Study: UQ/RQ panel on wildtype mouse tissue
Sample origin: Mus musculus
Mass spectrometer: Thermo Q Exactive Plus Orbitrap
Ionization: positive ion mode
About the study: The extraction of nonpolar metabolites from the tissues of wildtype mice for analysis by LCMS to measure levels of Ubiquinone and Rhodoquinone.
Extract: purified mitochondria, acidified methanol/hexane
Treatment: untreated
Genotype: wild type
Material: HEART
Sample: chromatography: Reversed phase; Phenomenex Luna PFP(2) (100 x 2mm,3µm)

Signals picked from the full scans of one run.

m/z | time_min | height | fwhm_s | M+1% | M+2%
733.550 | 4.97 | 1.8e4 | 18 | - | -
812.627 | 4.97 | 1.7e4 | 4 | - | -
923.774 | 4.97 | 1.7e4 | 4 | - | -
791.553 | 4.97 | 1.7e4 | 17 | - | -
893.705 | 4.98 | 2.3e4 | 16 | - | -
818.468 | 4.98 | 2.2e4 | 32 | - | -
843.697 | 4.98 | 1.9e4 | 4 | - | -
747.555 | 4.98 | 1.6e4 | 6 | - | -
750.403 | 4.99 | 2.0e4 | 4 | - | -
792.563 | 4.99 | 2.0e4 | 7 | - | -
888.666 | 4.99 | 1.9e4 | 4 | - | -
796.669 | 4.99 | 1.7e4 | 7 | - | -
878.785 | 4.99 | 1.5e4 | 12 | - | -
775.585 | 4.99 | 1.5e4 | 8 | - | -
796.658 | 5.00 | 3.0e4 | 5 | - | -
666.636 | 5.00 | 2.8e4 | 4 | - | -
727.624 | 5.00 | 2.7e4 | 14 | - | -
645.501 | 5.00 | 2.7e4 | 23 | - | -
797.137 | 5.00 | 2.4e4 | 4 | - | -
776.699 | 5.00 | 2.3e4 | 6 | 61 | 69
648.468 | 5.00 | 1.6e4 | 17 | - | -
755.651 | 5.00 | 1.6e4 | 14 | - | -
780.558 | 5.00 | 1.6e4 | 14 | - | -
899.747 | 5.00 | 1.4e4 | 15 | - | -
732.559 | 5.01 | 3.2e4 | 4 | - | -
748.550 | 5.01 | 2.9e4 | 172 | - | -
702.530 | 5.01 | 2.7e4 | 10 | - | -
713.450 | 5.01 | 2.5e4 | 22 | - | -
661.499 | 5.01 | 2.4e4 | 34 | - | -
731.580 | 5.01 | 2.3e4 | 7 | - | -
835.584 | 5.01 | 2.1e4 | 10 | - | -
927.753 | 5.01 | 2.0e4 | 20 | 73 | -
820.729 | 5.01 | 1.9e4 | 12 | - | -
736.681 | 5.01 | 1.8e4 | 10 | 71 | -
635.111 | 5.01 | 1.7e4 | 4 | 49 | -
650.632 | 5.01 | 1.6e4 | 6 | - | -
955.724 | 5.01 | 1.4e4 | 7 | 78 | -
750.692 | 5.01 | 1.4e4 | 6 | - | -
726.633 | 5.02 | 3.2e4 | 6 | - | -
686.541 | 5.02 | 2.8e4 | 92 | - | -
710.498 | 5.02 | 2.5e4 | 14 | - | -
737.538 | 5.02 | 2.4e4 | 15 | - | -
902.689 | 5.02 | 2.4e4 | 11 | - | -
746.555 | 5.02 | 2.3e4 | 17 | - | -
749.551 | 5.02 | 2.3e4 | 8 | - | -
842.690 | 5.02 | 2.2e4 | 7 | - | -
812.636 | 5.02 | 2.1e4 | 9 | - | -
962.782 | 5.02 | 1.9e4 | 9 | - | -
767.524 | 5.02 | 1.9e4 | 6 | - | -
769.670 | 5.02 | 1.9e4 | 14 | - | -
832.620 | 5.02 | 1.8e4 | 28 | - | -
719.549 | 5.02 | 1.7e4 | 13 | - | -
922.734 | 5.02 | 1.6e4 | 6 | - | -
956.740 | 5.02 | 1.5e4 | 4 | - | -
674.509 | 5.02 | 1.5e4 | 38 | - | -
827.688 | 5.02 | 1.4e4 | 6 | - | -
621.544 | 5.03 | 2.8e4 | 5 | 44 | -
716.539 | 5.03 | 2.6e4 | 4 | - | -
876.783 | 5.03 | 2.2e4 | 3 | - | -
774.593 | 5.03 | 2.2e4 | 33 | - | -
826.673 | 5.03 | 2.0e4 | 3 | - | -
708.664 | 5.03 | 1.8e4 | 13 | - | -
673.526 | 5.03 | 1.7e4 | 25 | - | -
972.754 | 5.03 | 1.5e4 | 11 | - | -
825.663 | 5.04 | 2.9e4 | 7 | 86 | -
772.614 | 5.04 | 2.7e4 | 5 | - | -
654.638 | 5.04 | 1.8e4 | 8 | - | -
834.760 | 5.04 | 1.7e4 | 7 | 51 | -
662.505 | 5.04 | 1.4e4 | 5 | - | -
975.757 | 5.04 | 1.4e4 | 18 | - | -
687.397 | 5.05 | 2.9e4 | 12 | - | -
789.619 | 5.05 | 2.6e4 | 76 | - | -
762.570 | 5.05 | 1.9e4 | 4 | - | -
946.723 | 5.05 | 1.8e4 | 7 | - | -
885.704 | 5.05 | 1.8e4 | 5 | - | -
819.597 | 5.05 | 1.6e4 | 27 | - | -
903.702 | 5.05 | 1.6e4 | 11 | - | -
933.690 | 5.05 | 1.5e4 | 3 | - | -
706.508 | 5.05 | 1.5e4 | 25 | - | -
780.695 | 5.05 | 1.5e4 | 16 | - | -
880.617 | 5.05 | 1.4e4 | 25 | - | -
746.565 | 5.06 | 2.8e4 | 57 | - | -
601.468 | 5.06 | 2.4e4 | 46 | - | -
834.223 | 5.06 | 2.4e4 | 5 | 77 | -
710.510 | 5.06 | 2.1e4 | 14 | - | -
907.648 | 5.06 | 2.1e4 | 10 | - | -
855.177 | 5.06 | 2.0e4 | 6 | - | -
921.715 | 5.06 | 1.9e4 | 12 | - | -
841.684 | 5.06 | 1.9e4 | 9 | - | -
870.725 | 5.06 | 1.9e4 | 14 | - | -
827.699 | 5.06 | 1.6e4 | 6 | - | -
724.513 | 5.06 | 1.6e4 | 28 | - | -
732.674 | 5.07 | 3.1e4 | 5 | 57 | -
767.660 | 5.07 | 2.7e4 | 6 | - | -
901.748 | 5.07 | 2.0e4 | 10 | - | -
962.796 | 5.07 | 1.9e4 | 3 | 73 | -
871.721 | 5.07 | 1.9e4 | 19 | - | -
885.717 | 5.07 | 1.7e4 | 9 | - | -
834.603 | 5.07 | 1.7e4 | 21 | - | -
782.562 | 5.08 | 2.0e4 | 26 | - | -
666.642 | 5.10 | 1.7e4 | 8 | - | -
883.691 | 5.11 | 2.9e4 | 4 | 70 | -
907.657 | 5.11 | 1.6e4 | 4 | - | -
808.581 | 5.11 | 1.6e4 | 2 | - | -
764.701 | 5.11 | 1.5e4 | 12 | - | -
883.703 | 5.12 | 2.9e4 | 9 | 70 | -
642.509 | 5.12 | 2.7e4 | 23 | - | -
811.571 | 5.12 | 1.7e4 | 18 | - | -
693.467 | 5.12 | 1.4e4 | 5 | - | -
669.625 | 5.13 | 1.7e4 | 23 | - | -
601.571 | 5.13 | 1.6e4 | 8 | - | -
749.551 | 5.13 | 1.5e4 | 9 | - | -
604.607 | 5.15 | 3.0e4 | 10 | 41 | 19
702.535 | 5.15 | 2.6e4 | 25 | - | -
705.507 | 5.15 | 2.0e4 | 9 | - | -
744.571 | 5.15 | 1.9e4 | 19 | - | -
731.422 | 5.15 | 1.8e4 | 28 | - | -
692.657 | 5.15 | 1.5e4 | 5 | - | -
733.547 | 5.15 | 1.4e4 | 15 | - | -
608.585 | 5.15 | 1.4e4 | 6 | - | -
723.508 | 5.16 | 3.1e4 | 26 | - | -
912.725 | 5.16 | 3.0e4 | 6 | 66 | -
895.721 | 5.16 | 2.8e4 | 23 | - | -
917.708 | 5.16 | 2.6e4 | 11 | - | -
893.697 | 5.16 | 2.4e4 | 18 | - | -
863.619 | 5.16 | 2.0e4 | 10 | - | -
706.673 | 5.16 | 1.4e4 | 5 | - | -
916.700 | 5.17 | 2.8e4 | 9 | - | -
913.729 | 5.17 | 2.5e4 | 9 | - | -
897.744 | 5.17 | 2.3e4 | 17 | - | -
941.747 | 5.17 | 2.3e4 | 6 | - | -
689.647 | 5.17 | 2.2e4 | 6 | - | -
920.700 | 5.17 | 1.8e4 | 13 | - | -
791.544 | 5.17 | 1.7e4 | 9 | - | -
894.722 | 5.17 | 1.7e4 | 25 | - | -
907.645 | 5.17 | 1.6e4 | 9 | - | -
688.645 | 5.18 | 3.1e4 | 6 | - | -
701.407 | 5.18 | 2.1e4 | 55 | - | -
749.539 | 5.18 | 1.5e4 | 9 | - | -
754.654 | 5.18 | 1.5e4 | 12 | - | -
732.546 | 5.19 | 2.8e4 | 9 | - | -
750.523 | 5.19 | 2.8e4 | 73 | - | -
886.714 | 5.19 | 1.5e4 | 7 | 79 | -
676.655 | 5.19 | 1.4e4 | 13 | 66 | -
942.238 | 5.20 | 1.9e4 | 6 | - | -
827.714 | 5.20 | 1.4e4 | 6 | - | -
858.663 | 5.21 | 1.7e4 | 6 | - | -
970.765 | 5.22 | 2.0e4 | 9 | 94 | -
678.675 | 5.22 | 1.7e4 | 19 | - | -
746.688 | 5.22 | 1.5e4 | 7 | 67 | -
637.632 | 5.23 | 2.5e4 | 15 | - | -
930.730 | 5.23 | 1.9e4 | 10 | - | -
624.629 | 5.23 | 1.6e4 | 7 | - | -
775.571 | 5.23 | 1.4e4 | 6 | - | -
970.750 | 5.24 | 2.3e4 | 7 | 70 | -
993.784 | 5.24 | 2.2e4 | 3 | - | -
750.714 | 5.24 | 1.4e4 | 12 | - | -
691.659 | 5.24 | 1.4e4 | 12 | - | -
755.671 | 5.25 | 1.9e4 | 20 | - | -
713.648 | 5.25 | 1.7e4 | 14 | - | -
677.498 | 5.25 | 1.7e4 | 4 | - | -
931.719 | 5.25 | 1.7e4 | 7 | - | -
854.579 | 5.26 | 1.8e4 | 23 | - | -
902.694 | 5.26 | 1.6e4 | 29 | - | -
687.387 | 5.27 | 1.9e4 | 8 | - | -
732.545 | 5.28 | 2.6e4 | 5 | - | -
636.639 | 5.28 | 2.1e4 | 9 | - | -
769.683 | 5.28 | 2.1e4 | 10 | - | -
773.619 | 5.28 | 1.8e4 | 5 | - | -
795.698 | 5.29 | 1.5e4 | 6 | - | -
817.646 | 5.29 | 1.5e4 | 4 | - | -
794.706 | 5.30 | 1.6e4 | 7 | - | -
799.650 | 5.30 | 1.6e4 | 6 | - | -
633.640 | 5.31 | 2.7e4 | 6 | - | -
734.697 | 5.31 | 1.7e4 | 29 | - | -
677.485 | 5.31 | 1.6e4 | 13 | - | -
898.752 | 5.31 | 1.5e4 | 11 | - | -
797.523 | 5.31 | 1.5e4 | 9 | - | -
626.591 | 5.31 | 1.4e4 | 6 | - | -
886.715 | 5.31 | 1.4e4 | 5 | - | -
944.741 | 5.32 | 2.5e4 | 7 | - | -
704.517 | 5.32 | 2.3e4 | 31 | - | -
702.661 | 5.32 | 1.9e4 | 4 | 58 | -
655.600 | 5.32 | 1.9e4 | 7 | - | -
848.272 | 5.32 | 1.9e4 | 3 | 77 | 106
767.540 | 5.32 | 1.8e4 | 7 | 48 | -
600.615 | 5.32 | 1.6e4 | 10 | - | -
880.619 | 5.32 | 1.4e4 | 25 | - | -
652.649 | 5.33 | 2.1e4 | 15 | - | -
790.589 | 5.33 | 2.0e4 | 12 | - | -
624.610 | 5.33 | 1.4e4 | 6 | - | -
640.678 | 5.34 | 2.7e4 | 10 | - | -
921.730 | 5.34 | 1.9e4 | 11 | - | -
886.731 | 5.34 | 1.4e4 | 12 | - | -
611.614 | 5.35 | 3.3e4 | 8 | - | -
768.674 | 5.35 | 2.7e4 | 9 | - | -
673.536 | 5.35 | 2.0e4 | 18 | - | -
751.526 | 5.35 | 1.9e4 | 14 | - | -
649.440 | 5.35 | 1.7e4 | 15 | - | -
806.585 | 5.35 | 1.6e4 | 28 | - | -
